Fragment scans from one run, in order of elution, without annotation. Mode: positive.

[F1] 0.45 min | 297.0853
(80.9993,76) (84.0361,15) (122.0340,999) (123.0400,141) (129.9956,15)
(130.9809,11) (138.0310,11) (147.0575,20) (148.0101,16) (150.0336,17)
(154.0117,10) (162.0670,10) (163.0673,40) (180.0294,13) (188.0897,52)
(189.0881,17) (191.0659,12) (192.0330,29) (203.1038,19) (205.1199,47)
(220.0538,11) (221.0615,22) (233.0640,10) (233.1173,12) (269.0884,36)
(297.0858,110)

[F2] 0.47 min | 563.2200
(110.0318,464) (114.9809,15) (122.0343,108) (123.0419,799) (124.0496,999)
(125.0541,62) (137.0472,42) (139.0622,35) (144.0151,67) (167.0629,47)
(204.0881,22) (219.0475,15) (219.0965,17) (221.1165,202) (222.1160,27)
(223.0789,29) (231.1022,20) (233.0624,39) (247.0955,17) (249.1144,73)
(251.0755,24) (253.0922,266) (254.0981,84) (255.0909,19) (263.0771,206)
(264.0842,245) (265.0933,81) (266.0912,29) (281.0879,112) (282.0963,63)
(283.1050,151) (297.0840,75) (442.1516,32) (545.2123,76) (546.2089,22)
(563.2211,297)

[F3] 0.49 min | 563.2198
(82.0085,16) (110.0317,471) (111.0352,39) (122.0335,201) (123.0418,995)
(124.0498,999) (125.0522,85) (137.0479,45) (139.0644,22) (144.0124,56)
(149.0494,32) (167.0635,58) (204.0855,42) (221.1162,230) (222.1197,31)
(223.0770,25) (233.0618,40) (247.0815,21) (249.1150,100) (253.0928,282)
(254.0960,77) (255.0881,20) (263.0766,248) (264.0838,289) (265.0903,94)
(266.0869,24) (281.0879,108) (282.0961,80) (283.1050,140) (284.1071,25)
(285.1031,16) (297.0856,68) (442.1511,56) (545.2083,82) (546.2134,31)
(563.2208,340)

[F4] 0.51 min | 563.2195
(110.0320,447) (111.0340,36) (122.0336,126) (123.0419,999) (124.0495,992)
(125.0526,65) (137.0472,63) (139.0641,33) (144.0145,56) (149.0496,35)
(167.0634,50) (204.0883,28) (219.0448,16) (221.1158,245) (222.1192,29)
(223.0792,34) (233.0628,50) (249.1139,94) (251.0708,18) (253.0918,280)
(254.0981,86) (263.0762,190) (264.0844,230) (265.0915,118) (266.0869,15)
(281.0892,150) (282.0956,82) (283.1048,177) (284.1063,29) (297.0852,69)
(442.1508,53) (443.1530,18) (545.2097,102) (546.2112,26) (547.2084,16)
(563.2214,407)

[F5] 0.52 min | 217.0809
(80.9997,206) (94.0210,58) (95.0071,48) (96.0398,54) (98.0171,71)
(99.0041,47) (101.0197,48) (105.0289,63) (108.9173,59) (110.0328,230)
(111.0253,50) (112.0365,162) (114.9833,56) (122.0344,227) (123.0418,999)
(126.0012,52) (131.0325,53) (132.9265,79) (137.0480,71) (138.0322,51)
(139.0631,181) (140.0689,63) (144.0152,147) (145.0443,51) (149.0502,64)
(150.9368,278) (156.9521,53) (163.0616,50) (165.0553,48) (167.0612,154)
(167.9402,76) (172.0840,61) (173.0746,66) (174.0710,78) (179.0166,50)
(217.0814,694)

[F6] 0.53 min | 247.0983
(80.9989,175) (106.0245,107) (107.0189,60) (122.0341,272) (123.0419,356)
(124.0479,84) (132.0086,56) (133.0405,248) (134.0302,141) (135.0404,53)
(136.0766,47) (148.0522,53) (150.0697,56) (159.0467,84) (160.0558,595)
(161.0408,382) (163.0604,53) (172.0567,49) (173.0652,95) (174.0739,978)
(175.0726,145) (176.0783,77) (178.0690,148) (184.0602,80) (187.0468,121)
(189.0396,62) (189.0850,49) (200.0582,47) (202.0718,878) (203.0759,183)
(204.0786,75) (219.1006,470) (220.1038,59) (221.1159,112) (229.0843,52)
(247.0984,999)

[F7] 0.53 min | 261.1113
(80.9981,20) (99.0384,19) (107.0458,26) (114.9811,24) (116.9461,22)
(119.0474,18) (122.0345,47) (127.0081,19) (143.0520,29) (144.0128,21)
(144.0483,21) (146.0376,31) (147.0435,99) (148.0464,29) (149.0493,66)
(151.9972,19) (158.0437,23) (164.0759,23) (173.0568,32) (176.9906,25)
(190.0188,20) (190.9978,25) (191.0234,59) (199.0711,225) (200.0788,42)
(204.0363,23) (211.0730,24) (216.0340,28) (222.0470,57) (231.0476,32)
(232.0557,298) (233.0622,70) (245.0655,71) (259.1006,19) (259.1322,20)
(261.1115,999)

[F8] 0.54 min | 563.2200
(110.0316,491) (111.0351,22) (122.0342,163) (123.0418,799) (124.0496,999)
(125.0518,41) (137.0452,23) (139.0632,27) (144.0139,28) (149.0514,29)
(167.0621,74) (204.0876,23) (219.0978,17) (221.1154,159) (222.1194,18)
(223.0752,40) (233.0646,23) (247.1015,16) (249.1123,97) (250.1189,23)
(253.0919,240) (254.0963,51) (263.0756,188) (264.0842,221) (265.0897,107)
(267.0902,18) (281.0886,115) (282.0965,82) (283.1019,146) (284.1097,22)
(297.0844,64) (442.1570,42) (545.2067,80) (546.2087,35) (547.2131,22)
(563.2229,273)

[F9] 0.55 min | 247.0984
(80.9990,322) (106.0245,113) (110.0319,72) (116.0116,49) (122.0343,315)
(123.0423,551) (124.0481,64) (133.0407,175) (134.0267,84) (136.0765,45)
(143.0276,48) (144.0129,57) (147.0432,56) (147.0568,85) (150.0693,58)
(159.0212,50) (159.0460,100) (160.0556,523) (161.0409,258) (173.0643,110)
(174.0737,850) (175.0754,99) (176.0787,66) (178.0687,75) (184.0601,101)
(187.0496,61) (200.0548,63) (201.0902,56) (202.0720,904) (203.0742,90)
(204.0853,74) (217.0840,48) (219.1007,277) (221.1160,122) (229.0845,43)
(247.0986,999)

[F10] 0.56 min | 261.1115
(80.9989,27) (98.9352,21) (114.9817,58) (120.0439,27) (122.0339,29)
(123.0425,59) (130.0176,24) (133.0662,20) (146.0378,46) (147.0459,175)
(148.0438,21) (149.0487,64) (161.0661,28) (163.0393,20) (167.0408,22)
(173.0527,64) (174.0415,20) (177.0240,26) (190.0178,40) (191.0237,63)
(195.0308,45) (199.0723,285) (200.0775,46) (201.0836,32) (212.0788,23)
(216.0360,42) (217.0286,20) (218.0381,28) (222.0464,126) (231.0479,91)
(232.0549,338) (233.0606,112) (234.0683,21) (244.1142,30) (245.0681,78)
(261.1122,999)

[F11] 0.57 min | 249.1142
(80.9992,574) (100.0346,58) (106.0246,69) (110.0319,121) (122.0342,485)
(123.0419,999) (124.0486,188) (133.0407,171) (134.0333,83) (135.0569,59)
(143.0261,55) (150.0659,61) (159.0481,96) (160.0552,506) (161.0397,254)
(162.0460,76) (162.0646,62) (164.0736,65) (173.0657,134) (174.0733,727)
(175.0746,107) (176.0771,79) (178.0689,104) (179.0229,126) (183.0296,57)
(184.0605,89) (187.0450,71) (202.0723,628) (203.0771,152) (204.0841,95)
(210.0448,191) (219.0995,241) (220.0535,164) (221.1173,280) (247.0978,644)
(249.1124,250)

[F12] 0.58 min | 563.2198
(110.0312,425) (111.0353,46) (122.0338,234) (123.0418,908) (124.0499,999)
(125.0531,67) (137.0508,67) (139.0641,37) (144.0121,41) (149.0490,55)
(154.0092,31) (167.0638,41) (219.0964,26) (221.1154,246) (223.0820,27)
(233.0615,33) (246.0792,27) (249.1151,99) (251.0796,33) (253.0920,201)
(254.0968,102) (263.0755,218) (264.0842,215) (265.0893,112) (266.0935,33)
(281.0883,126) (282.0948,114) (283.1043,199) (284.1080,41) (297.0850,65)
(308.1015,35) (442.1507,63) (545.2026,77) (546.2072,56) (547.2217,28)
(563.2207,280)

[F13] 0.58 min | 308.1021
(80.9990,187) (82.0074,18) (110.0321,31) (114.9819,31) (121.0634,14)
(122.0341,929) (123.0422,999) (124.0465,61) (135.0460,15) (137.0508,22)
(139.0632,100) (141.0141,45) (144.0144,119) (146.0099,15) (150.0335,39)
(154.0131,28) (159.0276,225) (160.0316,14) (160.0560,21) (163.0678,19)
(164.0770,26) (167.0616,15) (171.0273,15) (174.0703,19) (176.0909,15)
(177.0598,17) (177.0864,27) (187.0264,25) (187.0703,13) (191.1023,51)
(204.0884,27) (219.0957,33) (221.1148,20) (263.0764,43) (306.1470,27)
(308.1026,402)

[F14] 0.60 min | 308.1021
(80.9989,197) (82.0065,53) (109.0252,17) (110.0324,27) (119.0482,15)
(122.0341,958) (123.0415,999) (124.0457,86) (125.9994,16) (128.0022,17)
(137.0477,55) (139.0642,136) (141.0146,80) (142.0006,20) (144.0143,88)
(150.0329,43) (157.0490,37) (159.0273,249) (160.0249,24) (163.0658,40)
(167.0700,17) (177.0833,23) (190.0933,19) (191.1015,58) (203.1033,20)
(204.0830,26) (205.0944,21) (219.1005,33) (220.1058,22) (221.1142,31)
(263.0779,46) (279.1293,14) (280.1068,16) (305.1350,15) (306.1398,23)
(308.1027,431)

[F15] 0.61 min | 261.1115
(107.0098,32) (114.9830,135) (120.0419,26) (121.0648,49) (122.0342,86)
(123.0424,24) (134.0412,28) (146.0387,31) (146.0627,26) (147.0453,159)
(149.0493,88) (156.1081,33) (158.0384,42) (167.0410,35) (172.0578,35)
(173.0520,48) (174.0707,29) (189.0786,25) (190.0189,49) (191.0220,107)
(193.0130,26) (195.0339,26) (199.0738,241) (200.0790,127) (204.0297,29)
(212.0782,42) (217.0295,26) (218.0376,30) (219.0466,30) (222.0463,183)
(231.0471,110) (232.0555,425) (233.0634,105) (245.0643,84) (259.1271,25)
(261.1113,999)

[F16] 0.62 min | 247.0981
(70.0165,131) (80.9995,465) (91.0124,212) (106.0242,120) (109.0234,95)
(114.0530,118) (122.0336,468) (123.0422,999) (124.0481,364) (133.0399,235)
(134.0293,124) (134.0608,105) (135.0512,129) (136.0770,484) (137.0820,144)
(148.0515,109) (150.0927,180) (151.0802,101) (157.0454,99) (160.0559,605)
(161.0397,158) (173.0697,122) (174.0730,889) (175.0710,116) (176.0497,121)
(186.0646,132) (187.0459,100) (189.0709,119) (190.0698,102) (202.0716,616)
(204.1108,137) (215.0636,131) (229.0761,112) (231.1304,100) (231.1638,156)
(247.0984,433)

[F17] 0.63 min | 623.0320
(269.9184,38) (287.9299,41) (289.9258,57) (291.9219,39) (331.9416,95)
(351.9482,82) (353.9420,39) (393.9617,184) (413.9682,140) (415.9647,106)
(455.9803,160) (457.9798,50) (475.9874,181) (477.9833,350) (478.9812,36)
(540.0024,926) (541.0071,106) (558.0139,322) (559.0164,38) (623.0317,999)

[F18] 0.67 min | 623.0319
(287.9308,37) (289.9257,45) (331.9403,87) (333.9350,38) (351.9469,77)
(353.9444,51) (393.9596,192) (413.9681,118) (415.9633,98) (455.9813,154)
(457.9763,39) (475.9867,203) (477.9839,342) (478.9846,40) (540.0025,846)
(541.0057,111) (558.0130,312) (559.0150,41) (623.0318,999)

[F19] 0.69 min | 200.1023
(79.0081,27) (81.0233,37) (91.0093,42) (95.0421,27) (96.0378,350)
(96.9654,30) (97.0235,48) (97.0414,40) (102.0526,29) (108.0387,27)
(109.0271,30) (113.9248,36) (114.0534,62) (114.9336,27) (116.9530,25)
(117.0365,36) (118.9029,29) (123.0434,52) (124.0746,26) (128.0255,32)
(128.9146,31) (136.9182,70) (138.0241,35) (138.0565,49) (138.9225,34)
(141.9862,27) (144.0453,26) (150.9353,39) (152.0734,31) (156.0482,29)
(176.9499,49) (182.0663,30) (184.0620,25) (194.9637,85) (198.0466,28)
(200.1022,999)

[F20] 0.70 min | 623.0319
(289.9268,48) (291.9212,42) (329.9444,44) (331.9405,88) (351.9465,60)
(353.9440,43) (393.9610,221) (395.9563,42) (413.9676,117) (415.9648,128)
(455.9814,185) (457.9779,49) (475.9884,207) (477.9835,357) (478.9809,48)
(540.0026,921) (541.0052,111) (558.0146,291) (623.0324,999)

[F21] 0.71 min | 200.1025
(70.0168,24) (79.0085,26) (80.9993,28) (81.0123,30) (91.0122,42)
(93.0268,32) (94.0228,45) (96.0379,322) (97.0227,149) (100.8888,22)
(107.0452,28) (108.0410,34) (114.0517,69) (114.9325,27) (118.9055,34)
(123.0453,31) (124.0359,26) (126.9263,25) (130.0273,44) (134.9609,27)
(136.9174,63) (143.0405,24) (146.9294,43) (150.9384,38) (155.0535,22)
(156.0496,29) (173.9573,26) (174.9533,93) (176.9539,57) (194.9639,59)
(200.1022,999)

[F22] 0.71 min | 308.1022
(80.9998,195) (83.0062,136) (99.0009,57) (119.0446,81) (122.0342,911)
(123.0423,999) (124.0461,126) (132.9964,58) (136.0441,54) (136.0791,56)
(137.0476,93) (141.0180,91) (144.0125,185) (148.9533,74) (149.0495,73)
(151.0041,59) (151.0456,66) (152.0363,63) (159.0287,212) (164.0428,92)
(164.0777,59) (165.0856,54) (167.0632,98) (169.0714,54) (181.0751,66)
(191.1026,60) (203.0587,68) (204.0861,63) (222.9835,57) (234.0096,54)
(280.0985,100) (290.1614,57) (291.1435,58) (306.1498,176) (306.1934,87)
(308.1055,245)

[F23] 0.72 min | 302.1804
(81.0240,76) (84.0374,84) (85.0184,60) (91.0101,45) (93.0253,90)
(95.0429,56) (102.0501,999) (107.0444,59) (109.0245,76) (110.0316,132)
(122.0347,116) (123.0415,72) (123.0790,382) (124.0766,59) (128.0728,102)
(133.0646,84) (134.0441,94) (135.0813,73) (144.0131,95) (145.0188,106)
(147.0875,49) (149.0349,53) (158.0442,50) (162.0459,55) (180.0800,55)
(181.0099,47) (193.0967,55) (202.0822,80) (216.1164,51) (243.1023,53)
(300.1467,75) (302.1768,367)

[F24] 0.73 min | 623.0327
(289.9258,57) (290.9115,45) (331.9400,93) (333.9354,39) (351.9478,79)
(353.9445,43) (373.9529,36) (393.9612,192) (395.9581,39) (413.9693,114)
(415.9630,117) (455.9802,181) (457.9751,47) (475.9868,162) (477.9831,335)
(478.9812,44) (540.0028,901) (541.0074,105) (558.0138,290) (623.0320,999)

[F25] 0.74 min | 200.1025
(81.0253,28) (85.0205,32) (93.0265,24) (95.0062,48) (95.0425,27)
(96.0382,308) (97.0223,57) (97.0406,36) (108.0403,53) (114.0528,66)
(117.9954,27) (118.9050,64) (123.0416,39) (124.0756,34) (134.0664,28)
(136.9173,39) (140.0735,35) (145.0534,24) (152.0755,40) (155.9445,27)
(156.9448,29) (166.0538,42) (173.9631,29) (174.9568,50) (175.9503,29)
(176.9512,24) (184.0702,24) (194.9642,46) (200.1027,999)

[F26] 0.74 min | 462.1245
(107.0188,48) (110.0318,531) (111.0368,78) (122.0338,84) (123.0419,928)
(124.0499,999) (125.0499,92) (144.0118,56) (164.9547,32) (191.0999,36)
(221.1175,77) (223.0729,39) (247.0905,34) (249.1225,50) (251.0691,33)
(251.1078,47) (253.0891,118) (254.0975,54) (281.0846,115) (282.0954,45)
(330.1184,39) (355.0260,30) (459.1651,31) (460.1837,30) (460.2240,49)

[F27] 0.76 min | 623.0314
(289.9261,56) (290.9110,38) (331.9403,87) (333.9338,37) (351.9490,89)
(393.9607,202) (395.9570,40) (413.9676,126) (415.9638,131) (455.9807,189)
(457.9747,45) (475.9876,212) (477.9834,386) (540.0027,953) (541.0045,111)
(558.0145,304) (623.0316,999)

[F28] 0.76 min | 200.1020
(81.0119,36) (96.0386,370) (97.0240,69) (97.9277,34) (102.0516,50)
(105.0023,40) (108.0443,52) (113.0445,33) (114.0148,27) (120.0046,30)
(121.0660,32) (122.0267,33) (124.9696,28) (128.9036,33) (131.9355,27)
(135.9118,30) (136.9170,55) (139.0420,32) (143.0389,40) (152.0744,49)
(152.9388,50) (154.9330,30) (159.0513,33) (174.9469,57) (194.9648,36)
(200.1030,999)

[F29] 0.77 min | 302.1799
(81.0244,115) (89.0142,94) (93.0244,82) (95.0432,59) (97.0238,106)
(102.0508,999) (106.0276,77) (110.0322,55) (111.0044,71) (113.0198,117)
(119.0113,113) (122.0366,106) (123.0444,83) (123.0788,488) (124.0750,78)
(125.0586,89) (128.0724,83) (133.0675,63) (137.0651,68) (141.0197,74)
(144.0180,86) (145.0684,100) (157.0551,72) (159.0892,84) (161.0569,62)
(171.0298,63) (173.0470,59) (177.0993,58) (185.9690,57) (196.0580,66)
(204.1064,67) (205.0942,59) (209.0496,73) (268.1039,56) (300.1411,106)
(302.1806,248)

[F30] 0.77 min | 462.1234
(98.0159,57) (110.0317,442) (122.0336,67) (123.0417,951) (124.0506,999)
(125.0516,71) (139.0019,70) (139.0634,50) (140.0663,54) (154.0560,45)
(157.0501,47) (186.9802,46) (217.0749,93) (221.1170,189) (249.1117,106)
(251.1291,90) (253.0921,123) (255.0921,48) (267.1010,52) (281.0889,155)
(282.0982,97) (311.1071,61) (314.0676,56) (325.1321,44) (460.1940,45)

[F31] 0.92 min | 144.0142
(70.9466,23) (71.9549,13) (80.0039,28) (84.9661,14) (98.9844,27)
(111.9823,378) (112.9904,999) (113.9944,67) (114.9871,26) (126.0003,243)
(127.0040,20) (144.0138,267)

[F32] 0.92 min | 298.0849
(80.9998,81) (89.0168,65) (95.0441,63) (102.0488,70) (110.0319,522)
(111.0325,70) (121.0637,54) (122.0340,549) (123.0415,999) (123.0817,94)
(124.0493,423) (133.0523,71) (137.0486,178) (139.0615,96) (144.0143,322)
(152.0770,64) (162.0591,85) (162.9998,64) (163.0646,87) (164.0666,50)
(165.0360,49) (167.0620,81) (175.0844,51) (210.0726,50) (218.0527,73)
(221.1173,132) (223.0822,50) (235.0780,82) (251.0711,73) (253.0915,579)
(254.0956,134) (281.0888,837) (282.0871,90) (283.1627,59) (296.1723,130)
(298.0873,70)

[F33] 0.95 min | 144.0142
(70.9468,29) (71.9547,12) (80.0029,27) (84.9660,14) (85.9731,15)
(96.9662,12) (97.9652,14) (98.9839,43) (111.9825,350) (112.9905,999)
(113.9931,69) (114.9874,31) (126.0005,267) (127.0036,18) (127.9972,13)
(144.0142,270)

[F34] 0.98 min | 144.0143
(70.9459,26) (80.0039,29) (84.9659,35) (85.9735,19) (96.9690,11)
(97.9643,13) (98.9843,17) (111.9827,331) (112.9903,999) (113.9948,67)
(114.9869,37) (126.0006,237) (127.0044,13) (144.0142,265)

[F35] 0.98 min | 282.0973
(80.9991,41) (82.0062,29) (89.0150,20) (110.0320,403) (121.0265,14)
(122.0343,110) (123.0419,999) (124.0491,517) (125.0513,35) (133.0304,14)
(137.0480,131) (138.0492,25) (139.0643,60) (144.0157,85) (147.0490,21)
(149.0485,21) (160.0558,20) (165.0474,190) (166.0474,17) (167.0629,99)
(174.0749,15) (190.0682,15) (195.0471,13) (203.1041,19) (204.0869,60)
(205.0958,28) (219.0979,16) (221.1146,101) (222.1165,24) (223.0786,52)
(225.0814,14) (236.0327,15) (249.1150,40) (253.0926,117) (254.1014,18)
(255.0951,14)

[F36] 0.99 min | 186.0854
(79.0067,62) (81.0231,43) (82.0213,221) (83.0074,47) (95.0290,54)
(96.0006,41) (100.0371,53) (101.9120,35) (113.9255,51) (114.9275,31)
(116.9346,35) (125.0216,28) (126.0559,108) (136.9165,28) (138.0598,38)
(138.9862,31) (139.0124,34) (142.0315,47) (143.0418,51) (166.0322,29)
(168.0524,31) (170.0306,36) (180.9987,32) (186.0852,999)

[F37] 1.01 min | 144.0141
(70.9472,26) (71.9557,20) (80.0034,14) (84.9657,29) (85.9737,26)
(97.9645,13) (98.9846,19) (111.9825,371) (112.9902,999) (113.9935,56)
(114.9866,24) (126.0006,253) (127.0042,23) (144.0141,309)

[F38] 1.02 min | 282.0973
(80.9992,81) (82.0074,24) (107.0186,22) (110.0315,330) (111.0373,19)
(119.0470,17) (122.0340,131) (123.0181,14) (123.0419,999) (124.0494,494)
(125.0523,27) (137.0468,191) (138.0323,15) (139.0630,103) (144.0142,52)
(148.0533,17) (162.0603,14) (163.0583,17) (165.0462,237) (167.0621,116)
(174.0769,16) (176.0765,16) (181.0812,19) (200.0544,17) (204.0881,50)
(205.0868,24) (219.1005,17) (221.1169,121) (222.1174,21) (223.0775,45)
(245.0795,25) (249.1127,24) (253.0923,191) (254.0971,28) (263.1219,19)
(280.1421,16)

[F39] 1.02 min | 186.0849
(76.9938,45) (82.0203,271) (83.0046,80) (95.0073,45) (95.0264,82)
(109.0232,92) (110.0578,43) (118.9292,77) (120.9728,125) (123.0798,56)
(125.0605,49) (138.9806,73) (139.0090,65) (142.0310,90) (143.9960,48)
(144.0466,107) (146.9403,43) (150.0573,88) (167.0447,91) (172.0479,46)
(180.9978,62) (186.0847,999)

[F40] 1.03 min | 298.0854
(89.0161,51) (98.0184,43) (105.0284,37) (110.0318,700) (111.0337,44)
(122.0340,472) (123.0420,907) (124.0496,636) (125.0244,46) (137.0478,193)
(138.0502,37) (139.0636,141) (144.0134,302) (145.0169,64) (155.0210,49)
(160.0517,79) (163.0669,73) (164.0638,78) (167.0618,40) (179.0668,52)
(189.0856,41) (195.0351,37) (221.1160,86) (223.0770,109) (247.1075,43)
(249.1180,50) (251.0766,222) (252.0773,43) (253.0928,644) (254.0939,154)
(263.0772,56) (281.0899,999) (282.0909,242) (283.0867,84) (296.1130,59)
(296.1719,48)

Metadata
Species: Pseudo-nitzschia multistriata
Acquired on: impact HD
Run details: extract: methanol; C18 solid phase extraction; material: culture supernatant (exometabolome)
Dataset: Pseudo-nitzschia multistriata
Tags: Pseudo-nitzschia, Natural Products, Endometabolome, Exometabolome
